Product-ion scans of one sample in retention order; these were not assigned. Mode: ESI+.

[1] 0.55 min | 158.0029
low, below 5% at m/z 158.0030.
high, 20-50% at m/z 78.9973 / 97.0078.
top, above 50% of base peak at m/z 106.9921 / 125.0027.

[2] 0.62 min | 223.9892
mid, 5-20% at m/z 128.0193 / 134.9990 / 162.9940 / 172.9783 / 200.9234 / 218.9370.
high, 20-50% at m/z 190.9888 / 200.9732.
top, above 50% of base peak at m/z 218.9839.

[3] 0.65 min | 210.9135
low, below 5% at m/z 88.0759.
mid, 5-20% at m/z 80.9480 / 106.0865 / 107.0897.
top, above 50% of base peak at m/z 82.9451.

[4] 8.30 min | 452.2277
high, 20-50% at m/z 297.1483 / 329.1749 / 339.1964 / 343.1539 / 417.2310.
top, above 50% of base peak at m/z 311.1641 / 339.1586 / 357.1693 / 375.1804 / 385.1636 / 389.1961 / 403.1735 / 417.1848 / 435.2004.

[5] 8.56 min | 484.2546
high, 20-50% at m/z 81.0701 / 343.1541.
top, above 50% of base peak at m/z 95.0492 / 101.0599 / 107.0856 / 109.0649 / 357.1706 / 371.1858 / 375.1829 / 385.1643 / 389.1999 / 417.1919 / 435.2114 / 449.2202.

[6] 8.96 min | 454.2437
high, 20-50% at m/z 107.0857 / 285.1487 / 309.1485 / 341.1754 / 345.1702 / 355.1537 / 437.2211.
top, above 50% of base peak at m/z 104.1071 / 184.0735 / 327.1592 / 359.1857 / 387.1803 / 405.1928 / 419.2057.

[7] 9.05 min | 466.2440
high, 20-50% at m/z 95.0857 / 107.0856 / 119.0856 / 145.1013 / 157.1013 / 339.1591 / 353.1747 / 389.1963 / 449.2156.
top, above 50% of base peak at m/z 184.0735 / 371.1855 / 399.1767 / 417.1889 / 431.1990.

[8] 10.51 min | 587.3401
mid, 5-20% at m/z 75.0442 / 93.0702 / 95.0490 / 95.0857 / 109.0648 / 109.1011 / 115.0752 / 117.0911 / 121.1014 / 133.1011 / 163.1121 / 209.1162 / 237.1121.
top, above 50% of base peak at m/z 587.3449.

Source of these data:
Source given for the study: Ocean Environmental Samples
Mass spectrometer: Q Exactive
Study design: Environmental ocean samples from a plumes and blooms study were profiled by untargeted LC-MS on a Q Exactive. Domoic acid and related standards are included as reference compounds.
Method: Q Exactive LC-MS
Project: 220420 PlumesBlooms EnvMetabOrbi
